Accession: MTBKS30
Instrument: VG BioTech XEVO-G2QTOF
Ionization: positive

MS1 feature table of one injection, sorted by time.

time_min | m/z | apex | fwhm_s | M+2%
8.88 | 160.098 | 1.9e2 | 1 | -
8.89 | 156.991 | 2.2e2 | 5 | -
8.89 | 335.196 | 1.3e2 | 3 | -
8.89 | 188.959 | 1.9e2 | 4 | -
8.92 | 130.053 | 1.8e2 | 3 | -
8.92 | 281.245 | 2.3e2 | 2 | -
8.92 | 171.150 | 1.4e2 | 3 | -
8.92 | 449.112 | 2.0e2 | 1 | -
8.93 | 165.986 | 1.7e2 | 3 | -
8.93 | 297.240 | 1.6e2 | 2 | -
8.93 | 277.220 | 1.2e2 | 3 | -
8.93 | 102.035 | 1.2e2 | 5 | -
8.94 | 91.505 | 3.1e2 | 1 | -
8.94 | 227.201 | 1.4e2 | 1 | -
8.94 | 147.931 | 1.4e2 | 1 | -
8.94 | 281.245 | 2.5e2 | 2 | -
8.94 | 142.123 | 2.0e2 | 4 | -
8.94 | 112.516 | 1.5e2 | 3 | -
8.95 | 141.983 | 2.1e2 | 3 | -
8.95 | 153.125 | 1.7e2 | 1 | -
8.95 | 110.017 | 1.4e2 | 2 | -
8.96 | 279.226 | 1.6e2 | 2 | -
8.96 | 147.929 | 1.5e2 | 2 | -
8.96 | 297.242 | 1.2e2 | 1 | -
8.96 | 279.242 | 1.4e2 | 1 | -
8.97 | 342.299 | 1.2e2 | 2 | -
8.98 | 223.990 | 1.9e2 | 2 | -
8.98 | 190.964 | 1.3e2 | 2 | -
8.99 | 94.043 | 1.1e2 | 3 | -
8.99 | 255.226 | 1.2e2 | 3 | -
9.00 | 148.058 | 1.5e2 | 5 | -
9.00 | 142.989 | 1.2e2 | 2 | -
9.00 | 139.984 | 2.1e2 | 2 | -
9.00 | 153.130 | 1.4e2 | 1 | -
9.00 | 140.989 | 1.3e2 | 2 | -
9.01 | 112.518 | 2.7e2 | 1 | -
9.02 | 130.048 | 1.9e2 | 1 | -
9.02 | 223.985 | 1.7e2 | 6 | -
9.02 | 165.982 | 1.6e2 | 3 | -
9.02 | 195.991 | 1.3e2 | 1 | -
9.02 | 279.231 | 2.8e2 | 4 | -
9.02 | 130.052 | 2.0e2 | 2 | -
9.02 | 353.213 | 1.6e2 | 2 | -
9.03 | 140.995 | 2.4e2 | 3 | -
9.03 | 188.957 | 1.5e2 | 3 | -
9.03 | 253.217 | 1.1e2 | 1 | -
9.04 | 176.092 | 1.5e2 | 3 | -
9.04 | 110.022 | 1.4e2 | 1 | -
9.04 | 91.500 | 1.1e2 | 2 | -
9.04 | 423.362 | 1.2e2 | 1 | -
9.04 | 112.520 | 2.6e2 | 1 | -
9.04 | 148.061 | 1.7e2 | 5 | -
9.04 | 190.957 | 1.3e2 | 1 | -
9.05 | 182.961 | 1.1e2 | 2 | -
9.05 | 171.149 | 1.1e2 | 1 | -
9.06 | 297.249 | 1.6e2 | 3 | -
9.06 | 153.128 | 1.5e2 | 3 | -
9.09 | 112.517 | 3.4e2 | 4 | -
9.09 | 163.038 | 3.1e2 | 3 | -
9.09 | 176.090 | 2.5e2 | 2 | -
9.09 | 478.296 | 2.4e2 | 3 | -
9.09 | 110.018 | 2.4e2 | 3 | -
9.09 | 141.983 | 2.1e2 | 7 | -
9.09 | 160.096 | 1.3e2 | 3 | -
9.09 | 251.138 | 1.3e2 | 3 | -
9.09 | 280.234 | 1.1e2 | 2 | -
9.09 | 140.992 | 1.3e2 | 4 | -
9.10 | 165.982 | 1.4e2 | 1 | -
9.10 | 139.984 | 3.0e2 | 1 | -
9.10 | 284.907 | 1.8e2 | 2 | -
9.10 | 142.125 | 1.8e2 | 2 | -
9.11 | 186.981 | 3.0e2 | 5 | -
9.11 | 520.347 | 3.0e2 | 3 | -
9.12 | 295.225 | 1.3e2 | 5 | -
9.13 | 130.048 | 2.2e2 | 2 | -
9.13 | 281.249 | 2.1e2 | 3 | -
9.13 | 147.932 | 1.5e2 | 2 | -
9.13 | 520.335 | 3.4e2 | 3 | -
9.13 | 148.058 | 1.5e2 | 2 | -
9.14 | 160.100 | 2.4e2 | 1 | -
9.14 | 142.120 | 2.0e2 | 1 | -
9.14 | 188.960 | 1.4e2 | 3 | -
9.14 | 176.090 | 2.1e2 | 2 | -
9.14 | 149.931 | 1.4e2 | 3 | -
9.14 | 151.037 | 1.2e2 | 2 | -
9.14 | 94.044 | 1.2e2 | 4 | -
9.14 | 521.345 | 1.1e2 | 1 | -
9.15 | 297.238 | 1.9e2 | 3 | -
9.15 | 156.988 | 1.8e2 | 1 | -
9.15 | 223.989 | 1.6e2 | 2 | -
9.15 | 130.051 | 1.4e2 | 3 | -
9.15 | 200.204 | 1.3e2 | 2 | -
9.16 | 140.999 | 1.4e2 | 3 | -
9.16 | 281.242 | 1.6e2 | 3 | -
9.16 | 171.149 | 1.1e2 | 3 | -
9.17 | 279.238 | 2.5e2 | 2 | -
9.17 | 195.994 | 1.6e2 | 2 | -
9.17 | 91.508 | 1.2e2 | 2 | -
9.17 | 255.234 | 1.6e2 | 1 | -
9.18 | 147.932 | 1.3e2 | 3 | -
